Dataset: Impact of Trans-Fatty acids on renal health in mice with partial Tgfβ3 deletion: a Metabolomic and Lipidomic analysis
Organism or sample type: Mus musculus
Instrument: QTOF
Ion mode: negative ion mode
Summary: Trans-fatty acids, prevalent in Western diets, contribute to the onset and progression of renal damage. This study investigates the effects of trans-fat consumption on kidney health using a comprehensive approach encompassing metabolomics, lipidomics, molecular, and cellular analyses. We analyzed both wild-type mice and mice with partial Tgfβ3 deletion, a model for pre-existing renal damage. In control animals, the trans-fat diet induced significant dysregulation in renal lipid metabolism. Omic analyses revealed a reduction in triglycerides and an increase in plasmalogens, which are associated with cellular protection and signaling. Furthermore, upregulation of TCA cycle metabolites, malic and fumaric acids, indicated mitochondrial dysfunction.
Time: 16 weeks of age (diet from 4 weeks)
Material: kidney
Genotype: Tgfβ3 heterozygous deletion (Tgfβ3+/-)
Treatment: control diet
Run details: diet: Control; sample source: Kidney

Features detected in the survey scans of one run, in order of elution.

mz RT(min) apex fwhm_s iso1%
682.057 16.15 1.5e3 397 -
1028.057 16.17 2.4e3 10 120
913.578 16.17 1.9e3 20 66
207.975 16.17 9.9e2 38 -
907.585 16.19 1.4e3 44 -
210.949 16.19 1.1e3 59 -
813.549 16.20 3.4e3 38 -
819.590 16.20 1.1e3 39 -
725.480 16.22 1.4e3 16 -
129.867 16.22 1.1e3 20 -
819.534 16.22 9.6e2 11 -
727.475 16.24 3.1e3 17 45
739.495 16.24 1.7e3 14 59
758.418 16.24 1.7e3 18 49
777.473 16.24 1.6e3 15 -
806.427 16.24 1.6e3 13 54
798.398 16.24 1.0e3 10 -
1032.528 16.24 9.4e2 11 -
768.447 16.25 1.7e3 15 58
751.473 16.25 1.4e3 8 -
762.538 16.25 1.3e3 32 -
797.401 16.25 1.1e3 13 -
889.579 16.27 1.7e3 25 85
256.934 16.27 1.0e3 21 -
893.087 16.27 9.8e2 115 -
786.377 16.29 1.6e3 49 50
948.588 16.29 1.5e3 60 -
1106.757 16.29 1.2e3 8 66
872.615 16.29 1.1e3 21 -
129.936 16.29 1.0e3 74 -
778.477 16.29 9.5e2 13 -
341.109 16.30 1.0e3 134 -
270.971 16.32 2.5e3 199 -
871.612 16.34 1.8e3 22 -
826.639 16.34 1.3e3 13 -
188.948 16.34 1.1e3 20 -
977.520 16.34 1.1e3 32 -
130.888 16.34 9.7e2 20 -
922.482 16.35 1.1e3 23 -
1032.718 16.39 1.1e3 9 -
831.093 16.39 9.6e2 84 -
978.509 16.40 1.8e3 18 60
910.518 16.42 3.0e3 17 61
988.462 16.42 1.5e3 16 58
904.503 16.42 1.3e3 19 84
180.918 16.42 1.1e3 36 -
795.562 16.42 1.0e3 15 -
860.543 16.44 2.2e3 15 50
294.182 16.44 9.9e2 15 -
966.099 16.45 2.7e3 63 -
243.890 16.45 1.5e3 191 -
987.456 16.45 1.3e3 14 -
756.553 16.45 9.6e2 12 -
1175.775 16.47 3.3e3 14 80
919.467 16.47 2.8e3 17 -
150.962 16.47 1.3e3 98 -
1002.708 16.47 1.0e3 12 -
874.582 16.49 1.7e3 12 -
1056.447 16.49 1.2e3 12 -
888.552 16.49 9.9e2 6 -
825.547 16.49 9.7e2 25 -
848.541 16.50 1.2e3 25 -
86.954 16.50 1.1e3 6 -
846.666 16.54 2.6e3 14 52
782.564 16.54 1.7e3 15 -
221.975 16.54 9.5e2 7 -
695.547 16.55 1.2e3 29 -
887.536 16.57 1.6e3 16 -
852.655 16.57 1.3e3 13 -
837.477 16.57 1.0e3 15 -
963.458 16.57 9.9e2 15 -
814.548 16.57 9.4e2 10 -
896.472 16.59 3.4e3 16 57
753.558 16.59 3.3e3 30 -
904.612 16.59 3.1e3 17 63
117.931 16.59 1.1e3 40 -
937.479 16.59 9.3e2 14 86
886.521 16.60 3.2e3 17 -
880.510 16.60 1.5e3 16 -
1032.449 16.60 1.2e3 12 76
895.468 16.62 2.8e3 17 -
968.101 16.62 2.1e3 131 -
964.461 16.62 1.7e3 17 61
859.591 16.62 1.4e3 42 -
225.006 16.62 1.1e3 44 -
955.511 16.62 1.1e3 14 -
990.709 16.64 1.8e3 17 59
824.545 16.64 1.5e3 51 -
904.566 16.64 1.2e3 20 -
198.892 16.64 1.2e3 134 -
881.501 16.64 1.2e3 16 -
874.600 16.65 3.3e3 16 48
836.474 16.65 1.7e3 24 -
967.103 16.67 1.9e3 152 -
954.510 16.67 1.4e3 25 -
747.564 16.67 1.1e3 32 -
340.985 16.67 9.9e2 56 -
738.369 16.69 1.8e3 19 46
703.475 16.69 9.6e2 12 -
236.949 16.70 1.0e3 25 -
729.474 16.72 2.2e3 13 48
99.945 16.72 1.2e3 6 -
740.367 16.74 1.1e3 15 -
844.648 16.75 2.4e3 15 52
748.398 16.75 2.3e3 17 59
758.426 16.75 1.2e3 16 -
131.951 16.75 1.0e3 45 -
778.356 16.75 1.0e3 29 -
800.414 16.77 3.5e3 16 44
728.555 16.77 1.7e3 29 -
798.645 16.77 1.3e3 12 -
800.557 16.77 1.1e3 20 -
872.681 16.79 1.3e3 13 -
754.493 16.80 1.4e3 17 -
1017.727 16.80 1.3e3 15 -
986.713 16.80 1.3e3 13 66
751.494 16.80 1.3e3 11 -
784.434 16.82 2.0e3 17 58
794.462 16.82 1.8e3 16 50
688.588 16.82 1.6e3 13 63
765.511 16.82 1.5e3 15 -
1168.791 16.82 1.3e3 10 64
68.996 16.82 1.2e3 21 -
754.557 16.82 1.1e3 32 -
1024.660 16.82 1.0e3 13 -
876.677 16.87 2.2e3 12 46
96.939 16.87 1.0e3 40 -
173.909 16.87 9.4e2 12 -
841.615 16.90 2.4e3 58 -
844.606 16.90 1.5e3 23 -
869.610 16.90 1.0e3 21 -
224.965 16.92 2.6e3 198 -
737.490 16.92 1.1e3 10 62
894.083 16.92 1.1e3 237 65
947.176 16.92 1.0e3 104 -
796.573 16.94 2.0e3 22 -
1178.777 16.94 1.4e3 15 -
868.608 16.95 1.6e3 29 -
1024.172 16.95 1.2e3 203 -
1039.152 16.95 1.1e3 184 -
465.920 16.95 9.9e2 66 -
256.935 16.97 1.3e3 67 -
608.037 16.99 1.5e3 404 -
932.598 16.99 1.4e3 56 -
1179.780 16.99 1.1e3 11 -
969.101 17.00 1.3e3 145 -
835.617 17.00 1.3e3 53 -
681.058 17.02 1.8e3 405 -
1026.127 17.02 1.7e3 94 -
413.003 17.02 1.3e3 124 -
1023.178 17.02 1.3e3 186 -
533.021 17.04 2.3e3 119 -
770.569 17.04 2.1e3 30 52
816.611 17.04 1.1e3 66 -
878.513 17.04 9.9e2 33 -
172.866 17.04 9.3e2 28 -
1036.155 17.05 2.1e3 198 -
933.604 17.05 9.7e2 22 -
975.572 17.05 9.6e2 20 -
897.631 17.07 2.6e3 27 58
180.918 17.07 1.2e3 75 -
340.985 17.09 1.3e3 63 -
892.086 17.09 1.2e3 221 -
900.594 17.10 3.3e3 40 53
904.616 17.10 2.9e3 16 53
702.544 17.10 1.8e3 21 49
430.007 17.10 1.1e3 112 -
974.569 17.10 1.1e3 27 -
355.987 17.10 1.0e3 37 -
174.908 17.10 9.6e2 7 -
970.100 17.12 9.5e2 106 -
1198.803 17.14 1.9e3 10 64
1037.156 17.14 1.8e3 193 -
329.029 17.14 1.7e3 58 -
968.577 17.14 1.1e3 45 -
954.106 17.14 9.5e2 65 -
129.936 17.15 1.1e3 72 -
126.936 17.17 1.3e3 228 -
98.938 17.17 1.0e3 48 -
818.565 17.17 9.7e2 11 102
311.962 17.20 1.2e3 191 -
236.949 17.20 9.7e2 33 -
765.388 17.22 2.2e3 17 -
1084.711 17.22 1.3e3 13 62
239.904 17.22 1.2e3 36 -
729.490 17.24 2.4e3 13 46
895.623 17.24 1.3e3 19 -
741.510 17.25 1.3e3 14 -
766.383 17.27 3.3e3 15 45
199.900 17.27 2.4e3 333 -
760.434 17.27 1.5e3 17 53
756.075 17.27 1.3e3 404 53
770.463 17.27 1.3e3 12 -
117.931 17.27 1.3e3 12 -
952.110 17.27 1.1e3 87 -
960.600 17.29 1.5e3 23 -
784.443 17.30 3.0e3 16 48
847.653 17.30 1.5e3 31 55
817.641 17.32 2.6e3 36 58
68.996 17.32 9.9e2 133 -
